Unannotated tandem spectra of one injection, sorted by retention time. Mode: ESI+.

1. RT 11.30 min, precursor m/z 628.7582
117.089		17
389.247		26
409.274		20
505.334		22
525.344		25
612.726		26
613.066		29
625.318		20
625.385		29
625.903		17
628.757		1000

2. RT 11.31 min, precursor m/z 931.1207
87.047		13
200.119		14
287.185		12
417.242		24
533.332		13
591.373		20
649.413		19
707.456		25
708.463		14
737.506		11
765.501		21
766.498		13
823.541		18
854.588		11
881.590		20
908.131		16
923.798		11
928.644		29
929.313		12
931.121		1000

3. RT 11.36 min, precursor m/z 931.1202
200.122		19
203.131		17
417.257		25
475.294		31
533.336		19
591.375		20
649.417		17
707.460		22
928.165		27
929.139		21
931.120		1000

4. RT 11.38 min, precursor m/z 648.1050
647.363		42
647.435		149
647.771		187
648.108		954
648.437		1000

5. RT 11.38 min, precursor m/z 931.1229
649.406		25
928.649		26
931.121		1000

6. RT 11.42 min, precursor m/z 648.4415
117.090		22
380.253		31
409.269		22
438.294		24
648.441		1000

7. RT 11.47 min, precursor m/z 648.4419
117.093		10
215.147		9
233.176		12
380.247		12
409.267		11
447.292		21
467.320		17
505.336		12
632.086		10
632.755		11
646.775		11
648.440		1000

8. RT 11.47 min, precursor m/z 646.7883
380.243		497
409.763		467
417.250		551
423.265		503
438.292		928
447.299		1000
467.305		491
496.824		646
505.323		593
525.350		635
621.412		539
632.417		497

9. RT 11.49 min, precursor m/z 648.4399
380.237		10
389.246		16
409.263		14
409.762		9
438.795		8
447.296		18
496.325		9
505.331		20
525.356		11
563.378		15
583.393		8
632.084		16
632.753		13
648.441		1000

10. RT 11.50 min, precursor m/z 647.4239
313.194		58
371.241		33
380.244		79
389.250		55
409.267		41
409.764		52
438.287		56
438.794		47
447.289		37
458.303		37
467.308		67
467.809		41
497.331		37
525.353		38
621.418		54
632.099		32
632.424		45
632.761		55
633.081		37
642.617		40
647.423		1000

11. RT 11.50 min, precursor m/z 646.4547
380.751		709
389.249		727
429.283		703
447.302		643
475.291		764
496.330		503
505.336		485
563.377		806
621.425		479
632.089		1000
632.420		988
632.760		788

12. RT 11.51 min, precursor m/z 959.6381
157.124		25
649.413		35
957.172		22
957.656		28
959.642		1000

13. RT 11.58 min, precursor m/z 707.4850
325.213		23
639.496		1000
640.500		416
641.505		116
705.474		33
705.790		31

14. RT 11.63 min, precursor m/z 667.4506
311.290		74
510.561		79
511.564		59
646.416		67
667.455		1000

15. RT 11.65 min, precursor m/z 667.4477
510.566		42
622.033		30
667.449		1000

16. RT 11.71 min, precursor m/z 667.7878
409.268		20
438.289		22
467.302		14
475.285		14
510.561		24
511.571		16
632.420		15
651.427		38
651.767		33
652.105		18
652.438		17
667.787		1000

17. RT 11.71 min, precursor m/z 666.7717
255.157		34
311.298		30
313.196		34
423.265		30
467.310		40
475.289		26
505.335		26
510.559		61
525.355		28
533.331		42
568.365		31
621.417		44
651.436		53
651.767		67
652.103		40
661.431		35
666.771		1000

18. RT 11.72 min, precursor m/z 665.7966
351.723		363
380.250		432
389.253		520
409.261		450
409.775		393
423.265		380
510.561		603
525.357		402
563.380		393
649.407		384
651.435		620
651.774		1000
652.107		616
662.471		354
663.454		472

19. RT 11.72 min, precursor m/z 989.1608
988.662		1000
988.792		36
989.162		991

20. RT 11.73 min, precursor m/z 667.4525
342.216		9
389.252		13
394.251		11
409.271		9
438.796		10
452.292		9
467.314		17
496.332		10
563.381		14
621.415		12
646.934		10
651.440		17
651.768		22
652.106		12
652.792		8
665.330		11
665.527		11
667.450		1000

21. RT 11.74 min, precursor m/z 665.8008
351.229		321
380.741		528
389.255		463
447.301		317
452.284		435
467.305		337
496.332		394
505.326		423
510.561		500
533.331		382
545.869		358
621.417		508
649.410		423
651.442		345
651.774		1000
652.095		512
663.461		850

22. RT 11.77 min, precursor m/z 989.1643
988.661		945
988.789		44
989.034		45
989.154		1000

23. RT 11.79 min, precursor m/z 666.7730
389.247		64
438.286		69
447.298		113
467.301		61
496.337		78
496.831		49
505.329		52
510.564		71
551.325		69
563.375		55
583.389		47
608.394		95
621.418		51
651.440		59
666.771		1000

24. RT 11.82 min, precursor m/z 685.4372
667.442		6
685.437		1000

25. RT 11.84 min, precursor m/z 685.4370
685.437		1000

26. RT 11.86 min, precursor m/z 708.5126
439.206		104
495.266		615
496.271		161
497.273		49
551.330		940
552.332		298
553.339		85
577.453		30
607.393		1000
608.395		465
609.396		80
663.453		934
664.462		398
665.462		117
666.461		33
687.487		36
705.472		71
705.804		37
706.139		44
706.473		45
708.505		54

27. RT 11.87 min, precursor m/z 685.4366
685.271		6
685.437		1000

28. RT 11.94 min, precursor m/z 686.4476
670.791		43
671.115		42
671.457		39
686.451		1000

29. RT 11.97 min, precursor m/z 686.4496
533.331		20
560.525		19
670.781		52
671.119		32
671.449		37
683.456		23
686.450		1000

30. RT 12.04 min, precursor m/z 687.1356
90.979		15
409.262		16
438.783		15
447.289		13
467.312		12
615.496		166
616.499		200
617.500		46
670.769		17
671.106		15
679.462		12
685.435		92
687.135		1000

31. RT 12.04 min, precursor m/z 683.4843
90.978		31
325.208		25
342.224		20
380.238		28
467.804		22
615.498		1000
616.502		399
617.505		80
618.499		25
670.783		24
671.118		33
671.450		37
680.473		33
681.404		26
681.449		32

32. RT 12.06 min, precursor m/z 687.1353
389.245		12
409.266		12
438.283		11
438.798		11
447.293		15
467.313		11
496.340		11
525.341		12
525.853		12
563.386		12
563.469		12
615.494		86
616.500		107
617.501		30
671.115		13
685.437		80
687.136		1000

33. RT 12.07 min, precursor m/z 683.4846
380.245		51
389.248		73
438.287		52
447.293		50
496.334		47
525.353		63
615.495		1000
616.503		354
617.508		43
671.122		86
671.448		54
681.408		81
681.445		88

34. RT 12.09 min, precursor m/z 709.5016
90.976		37
641.404		33
641.511		1000
642.438		23
642.516		503
643.517		75
644.520		31
686.804		88
687.131		41
687.475		55
687.810		26
705.795		62
706.134		35
706.476		53

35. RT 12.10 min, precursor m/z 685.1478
409.267		321
467.313		313
615.496		1000
617.500		284

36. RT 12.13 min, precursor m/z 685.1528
158.964		90
496.315		84
615.493		1000
616.499		433
617.504		135
683.437		94

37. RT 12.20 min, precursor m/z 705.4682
641.514		660
642.518		181
687.130		36
690.469		35
703.558		111
705.466		1000

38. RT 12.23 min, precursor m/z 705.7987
423.263		26
533.325		32
641.511		122
642.519		61
690.130		62
690.463		46
690.795		32
691.139		33
703.552		105
705.802		1000

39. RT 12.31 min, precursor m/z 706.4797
686.772		27
690.463		26
703.547		83
704.550		49
706.485		1000

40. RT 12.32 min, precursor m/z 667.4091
158.961		52
667.406		1000

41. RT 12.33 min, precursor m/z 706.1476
690.129		27
703.552		89
704.558		47
706.148		1000

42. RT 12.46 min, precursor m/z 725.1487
685.435		130
686.439		53
706.143		79
706.483		91
706.807		68
707.163		54
709.818		61
710.157		65
723.474		70
725.149		1000

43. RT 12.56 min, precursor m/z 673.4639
327.253		76
495.443		52
605.477		1000
606.481		334
607.478		86
669.925		98
670.428		150

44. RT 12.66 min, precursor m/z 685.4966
90.977		106
617.510		1000
618.517		437
619.514		105
683.445		84

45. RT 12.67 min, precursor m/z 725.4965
591.489		62
657.509		250
685.437		90
725.494		1000

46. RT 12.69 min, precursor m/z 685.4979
90.977		49
617.511		1000
618.439		40
618.515		401
619.528		82
683.422		37
683.514		37

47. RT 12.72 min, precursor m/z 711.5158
90.978		22
643.529		1000
644.530		427
645.532		106

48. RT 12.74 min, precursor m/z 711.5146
90.978		45
327.226		21
643.528		1000
644.530		449
645.533		89
709.532		23

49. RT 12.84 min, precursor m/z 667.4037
510.563		82
665.383		52
667.404		1000

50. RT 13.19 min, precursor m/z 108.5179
57.937		141
72.938		339
78.003		43
87.005		270
90.948		498
96.011		196
97.009		60
99.949		1000
100.946		191
101.951		108
102.958		45
106.015		97

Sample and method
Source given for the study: food metagenome
MS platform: maXis
Run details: setting: food; extract: ethanol; material: blueberry, organic, Costco (1/4 of one); method: C18 RP-UHPLC, positive mode, Bruker maXis Impact; food type: Blueberries_raw
Study: GFOP - Food subset - Ion Identity Networking
Repository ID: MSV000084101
